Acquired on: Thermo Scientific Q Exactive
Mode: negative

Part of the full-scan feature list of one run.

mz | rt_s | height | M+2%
140.964 | 477 | 4.4e4 | -
125.855 | 477 | 3.8e4 | -
210.931 | 478 | 3.5e5 | -
209.934 | 478 | 8.9e4 | -
268.801 | 478 | 6.9e4 | -
270.798 | 478 | 4.4e4 | -
165.019 | 479 | 7.6e4 | -
157.006 | 479 | 4.6e4 | -
266.804 | 479 | 4.2e4 | -
235.072 | 481 | 3.2e5 | -
250.981 | 481 | 3.0e5 | -
136.991 | 481 | 7.3e4 | -
183.069 | 481 | 6.3e4 | -
210.842 | 481 | 5.3e4 | -
253.032 | 481 | 4.6e4 | -
311.103 | 482 | 7.8e4 | -
245.052 | 482 | 6.4e4 | -
245.060 | 484 | 1.7e5 | -
157.036 | 485 | 3.5e5 | -
411.107 | 485 | 2.0e5 | 34
255.088 | 485 | 1.8e5 | -
375.131 | 485 | 1.5e5 | -
141.070 | 485 | 5.8e4 | -
193.013 | 485 | 4.6e4 | -
106.041 | 487 | 3.1e5 | -
115.076 | 487 | 2.8e5 | -
435.151 | 487 | 1.9e5 | -
156.001 | 487 | 1.4e5 | -
286.912 | 488 | 1.1e5 | -
95.980 | 488 | 1.0e5 | -
232.924 | 488 | 6.4e4 | -
359.151 | 488 | 5.4e4 | -
288.909 | 488 | 5.1e4 | -
79.939 | 490 | 7.3e4 | -
128.900 | 491 | 5.2e4 | -
156.005 | 493 | 7.0e4 | -
125.854 | 493 | 5.0e4 | -
218.053 | 494 | 5.0e4 | -
281.107 | 495 | 8.4e4 | -
187.087 | 495 | 5.1e4 | -
177.905 | 495 | 3.8e4 | -
244.109 | 497 | 1.5e5 | -
235.953 | 498 | 2.7e5 | -
163.082 | 498 | 1.2e5 | -
176.983 | 498 | 5.7e4 | -
199.058 | 498 | 4.3e4 | -
183.092 | 498 | 4.2e4 | -
224.803 | 504 | 1.8e5 | -
148.906 | 504 | 1.3e5 | -
313.931 | 504 | 4.6e4 | -
174.036 | 506 | 1.8e5 | -
176.033 | 506 | 5.9e4 | -
140.964 | 506 | 5.5e4 | -
123.858 | 506 | 5.0e4 | -
198.892 | 506 | 4.4e4 | -
154.947 | 509 | 1.9e5 | -
196.994 | 509 | 1.4e5 | -
172.088 | 509 | 4.1e4 | -
125.944 | 512 | 4.5e4 | -
259.113 | 513 | 1.4e5 | -
226.801 | 513 | 9.0e4 | -
180.926 | 513 | 4.3e4 | -
235.068 | 513 | 4.2e4 | -
74.961 | 518 | 5.1e4 | -
153.103 | 519 | 2.2e5 | -
313.097 | 519 | 8.3e4 | -
229.072 | 519 | 5.0e4 | -
176.002 | 520 | 1.6e5 | -
336.135 | 520 | 1.3e5 | -
103.006 | 520 | 9.1e4 | -
185.043 | 523 | 6.3e4 | -
89.051 | 525 | 6.4e4 | -
121.944 | 526 | 1.8e5 | -
249.051 | 529 | 1.2e5 | -
206.045 | 529 | 5.7e4 | -
150.948 | 529 | 5.4e4 | -
108.937 | 529 | 3.8e4 | -
156.965 | 531 | 4.6e4 | -
204.970 | 531 | 3.9e4 | -
148.906 | 532 | 1.2e5 | -
181.009 | 532 | 7.7e4 | -
84.045 | 532 | 4.6e4 | -
128.035 | 534 | 2.3e5 | -
153.103 | 534 | 1.2e5 | -
123.988 | 534 | 7.9e4 | -
132.982 | 534 | 6.1e4 | -
90.971 | 534 | 4.7e4 | -
157.872 | 534 | 4.5e4 | -
134.061 | 534 | 3.9e4 | -
278.000 | 536 | 1.2e5 | -
105.989 | 538 | 3.5e5 | -
285.085 | 538 | 3.4e5 | -
186.103 | 538 | 3.4e5 | -
203.174 | 538 | 2.8e5 | -
225.064 | 538 | 1.9e5 | -
235.072 | 538 | 1.5e5 | -
236.953 | 538 | 8.6e4 | -
283.023 | 538 | 6.8e4 | -
140.964 | 538 | 6.4e4 | -
307.067 | 538 | 6.4e4 | -
180.066 | 538 | 4.9e4 | -
72.009 | 539 | 1.3e5 | -
288.060 | 539 | 1.2e5 | -
320.996 | 539 | 7.6e4 | -
136.040 | 539 | 6.3e4 | -
241.056 | 539 | 5.4e4 | -
249.052 | 539 | 4.1e4 | -
489.109 | 539 | 4.0e4 | -
412.125 | 539 | 3.9e4 | -
142.066 | 541 | 2.1e5 | -
429.154 | 541 | 1.9e5 | -
407.172 | 541 | 1.6e5 | -
204.079 | 541 | 1.6e5 | -
112.985 | 541 | 1.5e5 | -
299.070 | 541 | 1.5e5 | -
190.025 | 541 | 1.1e5 | -
158.061 | 541 | 9.3e4 | -
112.015 | 541 | 7.3e4 | -
159.092 | 541 | 7.1e4 | -
327.086 | 541 | 5.4e4 | -
159.066 | 541 | 5.4e4 | -
442.085 | 541 | 5.3e4 | -
102.056 | 541 | 5.0e4 | -
130.066 | 541 | 4.6e4 | -
195.905 | 541 | 4.6e4 | -
331.149 | 541 | 4.3e4 | -
105.960 | 541 | 4.2e4 | -
368.161 | 542 | 4.2e5 | -
239.059 | 542 | 1.9e5 | -
148.040 | 542 | 1.5e5 | -
312.908 | 542 | 1.5e5 | -
487.112 | 542 | 1.2e5 | -
146.988 | 542 | 1.1e5 | -
318.999 | 542 | 1.1e5 | -
166.051 | 542 | 1.1e5 | -
398.123 | 542 | 1.0e5 | -
330.918 | 542 | 9.7e4 | -
99.926 | 542 | 9.4e4 | -
168.041 | 542 | 6.1e4 | -
327.181 | 542 | 5.4e4 | -
277.015 | 542 | 5.2e4 | -
314.905 | 542 | 5.0e4 | -
196.072 | 542 | 4.1e4 | -
160.935 | 542 | 3.9e4 | -
258.921 | 542 | 3.9e4 | -
390.143 | 543 | 4.0e5 | -
294.179 | 543 | 3.3e5 | -
115.920 | 543 | 1.6e5 | -
450.085 | 543 | 9.9e4 | -
448.102 | 543 | 9.2e4 | -
85.029 | 543 | 8.6e4 | -
577.204 | 543 | 7.2e4 | -
220.970 | 543 | 7.2e4 | -
162.019 | 543 | 6.6e4 | -
158.127 | 543 | 5.9e4 | -
425.123 | 543 | 5.7e4 | -
119.050 | 545 | 4.0e5 | -
322.060 | 545 | 3.7e5 | -
302.106 | 545 | 3.1e5 | -
200.048 | 545 | 3.0e5 | 35
232.068 | 545 | 2.9e5 | -
194.905 | 545 | 2.4e5 | -
221.800 | 545 | 2.0e5 | -
334.152 | 545 | 1.3e5 | -
340.033 | 545 | 1.2e5 | -
233.154 | 545 | 1.1e5 | -
427.118 | 545 | 1.1e5 | -
385.108 | 545 | 9.8e4 | -
262.048 | 545 | 9.5e4 | -
169.086 | 545 | 9.0e4 | -
409.091 | 545 | 8.5e4 | -
338.037 | 545 | 8.3e4 | -
348.139 | 545 | 8.0e4 | -
117.034 | 545 | 7.0e4 | -
367.106 | 545 | 6.2e4 | -
433.135 | 545 | 6.2e4 | -
126.056 | 545 | 6.1e4 | -
80.916 | 545 | 5.8e4 | -
284.096 | 545 | 5.7e4 | -
452.083 | 545 | 5.1e4 | -
403.074 | 545 | 4.9e4 | -
241.217 | 545 | 4.7e4 | -
342.029 | 545 | 4.5e4 | -
172.142 | 545 | 4.3e4 | -
229.009 | 545 | 4.2e4 | -
261.059 | 545 | 4.1e4 | -
204.064 | 546 | 3.2e5 | -
118.066 | 546 | 2.7e5 | -
249.049 | 546 | 1.6e5 | -
356.171 | 546 | 1.4e5 | -
248.054 | 546 | 1.3e5 | -
280.050 | 546 | 1.2e5 | -
171.102 | 546 | 1.1e5 | -
117.928 | 546 | 1.0e5 | -
445.091 | 546 | 1.0e5 | -
167.078 | 546 | 9.6e4 | -
532.176 | 546 | 6.4e4 | -
217.836 | 546 | 6.3e4 | -
538.192 | 546 | 6.3e4 | -
411.140 | 546 | 6.0e4 | -
